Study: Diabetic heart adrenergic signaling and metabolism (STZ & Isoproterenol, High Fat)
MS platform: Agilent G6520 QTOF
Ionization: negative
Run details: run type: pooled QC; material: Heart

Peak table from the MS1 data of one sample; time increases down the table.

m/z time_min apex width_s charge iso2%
346.043 21.85 9.7e2 16 - -
396.845 21.86 1.2e3 7 - -
637.090 21.88 1.5e3 6 - -
457.085 21.88 8.6e2 8 - -
317.091 21.90 8.6e2 7 - -
155.037 21.91 4.4e3 9 - -
132.022 21.91 3.9e3 8 - -
303.071 21.91 2.5e3 9 1 -
285.060 21.91 1.2e3 7 - -
388.977 21.91 8.5e2 6 - -
168.020 21.93 2.3e3 9 - -
202.023 21.93 1.7e3 9 - -
325.093 21.93 1.5e3 11 - -
292.879 21.93 1.5e3 9 - -
173.046 21.93 1.3e3 8 - -
646.090 21.93 9.7e2 6 - -
588.121 21.95 3.1e3 6 - -
227.055 21.95 1.6e3 7 - -
311.033 21.95 1.4e3 11 - -
397.988 21.95 1.1e3 6 - -
114.996 21.95 1.1e3 10 - -
96.002 21.96 1.6e3 8 - -
684.111 21.98 2.5e3 9 1 -
331.560 21.98 1.3e3 7 - -
422.069 21.98 1.2e3 10 - -
597.122 22.00 3.7e3 6 1 -
686.098 22.00 1.4e3 11 - -
156.934 22.00 1.3e3 28 - -
513.968 22.01 1.5e3 9 - -
233.049 22.01 9.9e2 13 - -
357.074 22.05 1.2e3 8 - -
461.253 22.05 1.0e3 39 - -
260.902 22.05 8.2e2 8 - -
219.042 22.06 1.6e3 8 - -
189.031 22.06 1.3e3 10 - -
124.000 22.06 1.0e3 25 - -
292.877 22.08 3.4e3 21 - -
234.909 22.08 2.9e3 18 - -
366.872 22.08 9.0e2 10 - -
203.044 22.08 8.4e2 10 - -
233.912 22.09 2.9e3 18 - -
288.896 22.09 2.6e3 20 - -
310.887 22.09 1.9e3 13 - -
665.042 22.11 4.4e3 12 1 13
208.923 22.11 4.1e3 14 - -
210.919 22.11 2.1e3 15 - -
214.903 22.11 1.7e3 21 - -
332.014 22.11 1.6e3 10 - -
364.872 22.11 1.4e3 13 - -
287.897 22.11 1.2e3 13 - -
161.036 22.13 9.3e2 5 - -
346.038 22.13 8.9e2 20 - -
224.995 22.14 3.8e3 5 - -
116.950 22.14 1.1e3 10 - -
337.883 22.14 1.0e3 27 - -
386.970 22.16 2.5e3 7 1 -
308.995 22.16 2.2e3 10 - -
125.016 22.16 1.7e3 8 - -
157.004 22.18 1.5e3 9 - -
580.021 22.21 1.2e3 41 - -
280.222 22.21 8.2e2 39 - -
338.880 22.21 8.1e2 17 - -
579.004 22.23 2.4e3 9 - -
85.024 22.24 2.9e3 18 - -
425.075 22.24 1.9e3 20 - -
116.018 22.28 3.6e3 8 - -
193.014 22.28 3.3e3 19 - -
300.999 22.28 2.8e3 21 - -
228.992 22.29 1.9e3 7 - -
377.975 22.29 1.3e3 20 - -
412.065 22.29 9.1e2 9 - -
248.965 22.29 8.5e2 15 - -
154.986 22.31 2.1e3 15 - -
300.001 22.31 9.4e2 20 - -
134.028 22.31 9.1e2 17 - -
212.989 22.33 2.1e3 14 - -
154.983 22.33 1.7e3 8 - -
67.014 22.33 1.3e3 18 - -
410.063 22.34 1.4e3 19 - -
116.018 22.36 3.9e3 20 - -
378.974 22.36 3.5e3 22 - -
87.003 22.36 2.5e3 19 - -
661.046 22.36 9.2e2 8 - -
111.096 22.36 8.7e2 19 - -
194.926 22.36 8.4e2 11 - -
449.933 22.38 1.4e3 22 - -
528.904 22.38 1.2e3 27 - -
138.932 22.39 1.1e3 31 - -
147.021 22.41 3.3e3 18 - -
411.059 22.43 4.1e3 20 - -
619.996 22.44 4.1e3 10 1 8
764.021 22.44 1.4e3 10 - -
117.011 22.46 1.0e3 11 - -
184.975 22.56 1.4e3 10 - -
194.900 22.58 2.4e3 5 - -
156.937 22.59 1.2e3 42 - -
138.931 22.59 9.6e2 10 - -
310.886 22.61 1.5e3 12 - -
959.938 22.61 8.1e2 38 - -
229.000 22.66 1.9e3 45 - -
196.965 22.69 4.2e3 9 - -
152.976 22.69 1.5e3 8 - -
314.888 22.76 9.3e2 19 - -
168.981 22.77 1.6e3 9 - -
197.029 22.77 9.9e2 9 - -
194.900 22.81 2.8e3 25 - -
272.870 22.81 2.7e3 248 - -
338.880 22.81 1.0e3 30 - -
370.853 22.81 8.9e2 41 - -
461.250 22.82 8.5e2 35 - -
293.878 22.82 8.2e2 23 - -
273.870 22.82 8.2e2 43 - -
330.901 22.86 8.4e2 41 - -
440.854 22.87 1.0e3 81 - -
294.873 22.89 8.8e2 5 - -
257.912 22.91 1.7e3 35 - -
214.903 22.94 2.3e3 278 - -
364.873 22.96 1.8e3 86 1 -
116.947 22.96 1.1e3 9 - -
196.894 22.99 1.9e3 93 - -
1121.986 22.99 8.6e2 33 - -
230.905 23.01 8.2e2 52 - -
397.846 23.04 9.0e2 39 - -
287.898 23.09 1.4e3 86 - -
397.851 23.09 8.4e2 8 - -
138.934 23.11 9.5e2 10 - -
330.903 23.12 8.3e2 9 - -
174.943 23.14 1.5e3 16 - -
841.945 23.14 1.4e3 9 - -
402.979 23.14 8.3e2 7 - -
324.922 23.16 2.3e3 9 1 -
402.897 23.16 1.5e3 11 - -
294.978 23.16 9.6e2 27 - -
168.972 23.17 3.2e3 10 - -
150.962 23.17 1.3e3 10 - -
228.935 23.17 8.5e2 6 - -
176.035 23.19 9.1e2 32 - -
246.945 23.19 8.9e2 10 - -
78.954 23.21 1.7e3 10 - -
260.906 23.22 9.8e2 72 - -
194.897 23.26 2.8e3 13 - -
116.951 23.26 1.4e3 31 - -
713.140 23.29 9.8e2 6 - -
230.907 23.29 8.9e2 10 - -
350.844 23.31 1.1e3 70 - -
210.920 23.36 2.2e3 93 - -
194.903 23.37 2.6e3 26 - -
274.868 23.37 1.4e3 61 - -
112.043 23.42 9.3e2 5 - -
330.900 23.44 9.4e2 9 - -
535.064 23.47 2.1e3 38 - -
347.029 23.47 1.2e3 9 - -
418.096 23.49 1.8e3 9 - -
311.894 23.49 1.0e3 33 - -
518.825 23.49 8.2e2 24 - -
276.915 23.50 8.3e2 11 - -
535.566 23.52 9.1e2 24 - -
174.945 23.67 1.9e3 84 - -
366.873 23.69 1.0e3 22 - -
380.883 23.70 8.9e2 17 - -
314.887 23.70 8.9e2 10 - -
274.870 23.72 1.3e3 20 - -
314.891 23.72 1.1e3 43 - -
310.888 23.74 2.3e3 260 - -
433.278 23.74 8.2e2 33 - -
330.901 23.79 8.9e2 17 - -
116.952 23.84 1.9e3 135 - -
259.906 23.84 1.2e3 10 - -
260.904 23.84 1.0e3 15 - -
294.876 23.84 8.8e2 43 - -
398.993 23.90 1.0e3 10 - -
306.062 23.95 3.7e3 80 1 -
463.956 23.95 2.3e3 13 - -
534.787 23.97 1.2e3 23 - -
396.848 23.99 3.4e3 225 - -
503.978 23.99 2.7e3 13 - -
346.040 23.99 1.9e3 12 - -
581.948 23.99 1.1e3 10 - -
529.970 23.99 9.3e2 11 - -
398.844 23.99 9.3e2 45 - -
474.823 24.00 1.5e3 37 - -
347.026 24.00 1.4e3 31 - -
357.073 24.00 1.3e3 16 - -
485.953 24.00 1.2e3 11 - -
111.001 24.00 1.2e3 18 - -
456.813 24.00 1.1e3 29 - -
469.962 24.00 1.1e3 15 - -
294.981 24.00 8.6e2 19 - -
525.957 24.02 1.1e3 10 - -
483.961 24.02 1.0e3 12 - -
262.992 24.03 3.4e3 26 - -
407.994 24.03 1.1e3 12 - -
368.987 24.03 1.0e3 8 - -
260.907 24.03 9.3e2 7 - -
397.847 24.10 1.0e3 62 - -
983.956 24.10 9.9e2 11 - -
260.904 24.13 9.3e2 10 - -
330.898 24.15 1.0e3 5 - -
360.953 24.18 1.9e3 11 - -
344.993 24.22 2.3e3 11 - -
